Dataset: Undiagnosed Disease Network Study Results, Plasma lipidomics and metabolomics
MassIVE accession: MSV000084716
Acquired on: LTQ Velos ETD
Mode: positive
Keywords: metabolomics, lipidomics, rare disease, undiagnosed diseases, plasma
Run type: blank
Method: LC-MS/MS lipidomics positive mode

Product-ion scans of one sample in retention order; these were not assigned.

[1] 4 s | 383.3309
strong (>30%): 365.366 383.334
medium (5-30%): 105.139 149.181 157.056 163.196 175.097 191.211 203.261 239.154 243.220 253.253 257.322 271.249 283.323 285.222 298.936 300.768 309.294 323.161 324.183 325.049 326.204 347.243 357.093 364.347
weak (<5%): 147.140 339.249

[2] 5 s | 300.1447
strong (>30%): 282.339 283.234
medium (5-30%): 139.141 156.878 164.087 188.093 196.867 199.082 212.205 213.050 214.913 237.098 240.006 241.248 243.113 254.735 270.051 284.889
weak (<5%): 123.072 257.272 262.924 268.303

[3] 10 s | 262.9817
strong (>30%): 132.113
medium (5-30%): 104.998 129.041 163.208 165.036 221.169 245.236 246.101
weak (<5%): 178.932 180.999 190.940

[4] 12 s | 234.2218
strong (>30%): 234.222
medium (5-30%): 128.954

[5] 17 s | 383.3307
strong (>30%): 365.400
medium (5-30%): 109.033 147.139 157.107 159.177 213.190 247.241 257.307 271.332 285.166 299.049 300.983 323.110 324.057 325.254 337.282 347.134 352.185 366.361
weak (<5%): 135.167 149.145 175.110 189.197 227.269 253.286 273.174 281.246 297.302

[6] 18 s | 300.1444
strong (>30%): 282.262 283.252
medium (5-30%): 86.101 160.150 172.120 180.933 193.143 195.048 199.119 215.123 223.988 226.207 233.085 238.102 241.027 242.247 253.190 254.113 256.959 258.259
weak (<5%): 128.859 239.038

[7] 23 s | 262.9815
strong (>30%): 104.947 146.147 245.253
medium (5-30%): 90.071 121.154 129.002 139.175 144.967 147.091 163.208 164.961 181.054 190.982 203.082 217.076 219.208 221.059 235.084 240.002 246.248
weak (<5%): 133.085 166.145 193.247 201.206 230.104 250.987

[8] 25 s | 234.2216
strong (>30%): 234.222
medium (5-30%): 128.953

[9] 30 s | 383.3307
strong (>30%): 365.253
medium (5-30%): 95.096 133.036 157.133 163.096 189.203 217.221 247.265 285.314 295.285 297.844 301.089 309.376 322.996 324.952 326.055 366.380
weak (<5%): 145.145 173.164 177.142 215.273 223.207 239.204 280.996 286.994 313.196 340.933 347.171

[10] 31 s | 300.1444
strong (>30%): 282.139 283.192
medium (5-30%): 80.924 131.132 153.178 156.119 173.146 208.187 218.076 226.139 229.089 230.096 237.027 240.138 240.941 262.182 264.060 265.260 289.019
weak (<5%): 110.065 128.055 149.185 168.094 194.176 195.015 255.930 284.932

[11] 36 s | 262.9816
strong (>30%): 132.065 245.156
medium (5-30%): 105.025 109.134 128.944 164.854 180.961 202.919
weak (<5%): 141.073 178.971 200.009 210.186

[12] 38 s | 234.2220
strong (>30%): 234.222
medium (5-30%): 128.954

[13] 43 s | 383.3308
strong (>30%): 365.198
medium (5-30%): 138.182 157.132 175.051 193.211 197.100 199.149 211.208 229.234 239.247 247.253 257.201 271.293 283.200 289.343 295.293 301.039 301.950 322.945 325.112 340.222
weak (<5%): 107.102 109.126 159.080 165.205 186.805 285.242 294.153

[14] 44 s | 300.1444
strong (>30%): 282.222 283.106
medium (5-30%): 114.099 119.122 128.916 177.096 200.059 239.273 240.198 256.091 257.077 264.295 265.143 272.192
weak (<5%): 110.943 150.113 156.035 188.214 216.150 226.184 241.094 242.154

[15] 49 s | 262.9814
strong (>30%): 132.061 245.179
medium (5-30%): 104.961 149.197 180.998 205.088 217.200 227.093
weak (<5%): 111.048 136.098 147.095 165.082 178.867 204.101 219.056

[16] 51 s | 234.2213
strong (>30%): 234.222
medium (5-30%): 128.954

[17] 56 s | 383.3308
strong (>30%): 365.273
medium (5-30%): 123.132 157.130 163.172 211.132 229.144 243.005 247.216 253.149 257.202 298.781 301.190 322.961 324.916 339.217 366.357
weak (<5%): 107.099 109.103 147.132 159.073 164.960 175.199 177.142 193.176 199.013 233.251 267.037 271.328

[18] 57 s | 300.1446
strong (>30%): 240.203 282.160 283.224
medium (5-30%): 113.107 149.109 166.178 171.101 180.971 184.110 186.124 197.115 204.958 213.061 213.993 229.170 232.996 241.026 244.064 255.778 261.919 264.143 270.130
weak (<5%): 102.057

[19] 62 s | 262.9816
strong (>30%): 132.105 245.286
medium (5-30%): 105.039 165.101 181.138
weak (<5%): 145.121 216.159

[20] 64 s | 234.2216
strong (>30%): 234.222
medium (5-30%): 128.953

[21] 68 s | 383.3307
strong (>30%): 322.961 365.264
medium (5-30%): 145.084 147.117 149.114 156.888 161.089 171.055 175.087 177.175 219.227 229.220 239.301 247.286 253.191 257.202 298.933 323.987 325.045 337.250 355.420 363.189 366.181
weak (<5%): 207.213 245.224 287.053 320.056 338.100

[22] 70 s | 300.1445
strong (>30%): 282.123 283.135
medium (5-30%): 168.075 230.271 265.100 284.833
weak (<5%): 83.106 95.036 163.082 220.044 242.035 244.031 249.236 264.221 280.981

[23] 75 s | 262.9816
strong (>30%): 105.074 132.100 245.218
medium (5-30%): 128.969 133.054 165.080 181.070 203.126 205.133
weak (<5%): 149.104 166.137 206.200 219.219 221.164 239.851

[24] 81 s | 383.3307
strong (>30%): 365.346
medium (5-30%): 157.151 163.210 165.035 191.119 211.174 213.213 225.236 233.238 239.231 253.183 271.270 284.981 287.281 301.203 323.178 325.268 355.434 366.369
weak (<5%): 131.112 151.174 243.278 255.314 283.318 298.963 313.355 324.263 337.356

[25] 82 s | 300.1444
strong (>30%): 241.066 282.191 283.267
medium (5-30%): 155.189 169.095 185.078 197.110 226.237 230.970 240.206 254.283 255.252 257.044 258.949 265.229 267.108 270.054
weak (<5%): 108.148 173.123 214.104 226.991 228.031 238.020 256.032 257.962 261.917 284.140

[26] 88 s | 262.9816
strong (>30%): 105.123 132.155
medium (5-30%): 128.998 137.161 151.149 175.129 181.012 203.094 245.242
weak (<5%): 189.157

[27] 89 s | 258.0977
strong (>30%): 258.100
weak (<5%): 119.140 142.159 186.058 212.991

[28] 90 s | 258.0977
strong (>30%): 240.242 241.195 243.120
medium (5-30%): 138.156 165.144 170.163 185.115 193.985 200.161 215.994 222.139 226.113 228.211 230.176 230.795

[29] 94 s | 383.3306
strong (>30%): 365.281
medium (5-30%): 163.121 175.106 189.196 193.249 239.203 247.254 253.179 257.205 267.241 271.245 273.318 285.149 300.995 323.035 324.164 325.274 327.253 356.829 366.373
weak (<5%): 95.081 149.150 157.058 229.193 309.126 339.072 347.132 350.983

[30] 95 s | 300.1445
strong (>30%): 241.983 282.240 283.153
medium (5-30%): 123.131 168.042 191.206 197.181 200.236 215.186 240.075 240.988 243.271 244.976 263.910 264.927
weak (<5%): 106.092 232.166

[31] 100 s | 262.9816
strong (>30%): 132.120 245.254
medium (5-30%): 105.053 161.211 165.051 180.916 205.216 211.070 235.144 246.275
weak (<5%): 146.188 157.860 217.168 222.063 232.954

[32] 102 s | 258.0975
strong (>30%): 258.099
weak (<5%): 142.159 186.058 198.901

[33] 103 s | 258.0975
strong (>30%): 240.266 241.241
medium (5-30%): 124.947 127.109 128.127 142.157 146.949 156.010 158.186 172.935 174.225 175.092 212.223 213.190 214.100 215.195 216.102 222.872 227.070
weak (<5%): 198.855 234.899

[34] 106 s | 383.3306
strong (>30%): 365.260
medium (5-30%): 109.108 135.012 147.023 157.068 171.105 213.157 229.188 245.254 247.286 253.214 269.114 271.258 285.313 299.013 301.017 323.129 324.023 339.051 341.226 366.299
weak (<5%): 143.073 159.122 163.154 183.214 292.881 325.177 347.145

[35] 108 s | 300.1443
strong (>30%): 241.198 282.354 283.326
medium (5-30%): 102.112 198.130 199.101 200.144 214.948 238.250 242.145 255.176
weak (<5%): 184.189 216.019 222.234 254.186 258.956

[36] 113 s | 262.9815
strong (>30%): 132.099 245.149
medium (5-30%): 104.951 128.954 180.994 203.215 235.151
weak (<5%): 119.135 163.150 164.965 184.211 221.975

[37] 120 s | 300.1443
strong (>30%): 241.083 282.234 283.235
medium (5-30%): 112.119 195.025 198.180 215.084 228.030 242.177 244.265 246.284 255.165 258.774 264.847 276.989 280.201
weak (<5%): 81.033 183.172 197.105 226.154

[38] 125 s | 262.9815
strong (>30%): 104.962 132.118 245.234
medium (5-30%): 164.795 175.172 180.972 201.825 203.039 217.263 220.959
weak (<5%): 81.108 128.957 161.125 246.048

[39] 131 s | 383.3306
strong (>30%): 284.878 365.208
medium (5-30%): 157.186 171.071 175.158 177.183 247.225 257.242 300.988 323.098 324.107 325.251 355.327 366.327
weak (<5%): 131.135 137.103 145.152 151.109 163.090 187.135 201.254 214.873 229.221 255.248 269.275 271.207 273.304 296.716

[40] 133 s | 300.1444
strong (>30%): 259.091 282.168 283.160
medium (5-30%): 140.896 239.235 240.877 241.859 252.890 254.193 268.248
weak (<5%): 137.996 230.229 237.057 255.971 272.281

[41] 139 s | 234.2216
strong (>30%): 234.222
weak (<5%): 128.932

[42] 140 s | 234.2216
strong (>30%): 216.213 217.160
medium (5-30%): 117.136 148.070 152.185 176.159 179.164 198.231
weak (<5%): 206.188

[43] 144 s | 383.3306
strong (>30%): 365.235
medium (5-30%): 95.062 133.056 137.122 145.132 157.059 205.235 219.244 239.288 247.284 253.253 255.247 257.233 271.272 281.206 285.035 321.255 323.274 325.270 337.363 353.293 355.432 366.161
weak (<5%): 197.184 201.019 299.346 301.053 341.170

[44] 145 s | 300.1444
strong (>30%): 282.203 283.189
medium (5-30%): 142.112 200.045 239.100 240.056 241.042 254.319 258.952 264.105 268.256
weak (<5%): 111.149 159.172 172.153 200.939 206.119 214.146 218.201 224.222 226.025 243.137 258.226 276.893

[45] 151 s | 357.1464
strong (>30%): 180.997 265.314 275.017 297.007 298.275 339.240 348.771
medium (5-30%): 113.025 191.161 213.045 215.223 217.147 221.178 224.075 229.900 247.226 281.183 282.022 283.177 299.252 311.351 311.984 314.083 325.230 327.151 328.255 333.788 340.231

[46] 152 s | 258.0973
strong (>30%): 198.115 240.207 241.181
medium (5-30%): 110.017 142.140 163.151 230.110
weak (<5%): 176.030 200.886 212.169 239.280 242.158 246.877

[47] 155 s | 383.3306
strong (>30%): 365.360
medium (5-30%): 131.126 135.154 157.151 163.191 165.002 175.097 211.134 225.193 239.130 255.139 285.085 295.278 301.032 309.245 323.124 338.962 347.307 351.307 366.279
weak (<5%): 123.150 213.155 229.238 243.174 253.296 324.205 341.192 372.338

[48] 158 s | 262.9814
strong (>30%): 105.005 245.277
medium (5-30%): 109.133 128.990 135.158 146.155 147.113 167.145 180.971 203.149 205.115 217.028 221.179 222.036
weak (<5%): 161.100 186.993 219.178 235.046

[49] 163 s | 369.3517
strong (>30%): 135.116 147.158 161.175 203.178 233.296 243.240 257.135 259.296 273.264 287.132
medium (5-30%): 109.061 129.012 149.077 151.153 175.137 179.230 205.146 215.207 217.233 229.183 247.231 285.290 288.014 299.366 311.014 313.288 351.055 352.038

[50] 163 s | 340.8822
strong (>30%): 128.954 234.918
medium (5-30%): 340.882

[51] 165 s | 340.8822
strong (>30%): 258.996 280.748 285.275 322.328 323.229
medium (5-30%): 97.092 109.095 111.124 123.133 128.973 151.095 155.091 183.148 185.050 209.058 211.086 215.178 223.158 229.272 241.095 249.291 263.328 267.150 275.310 277.111 283.175 284.203 297.198
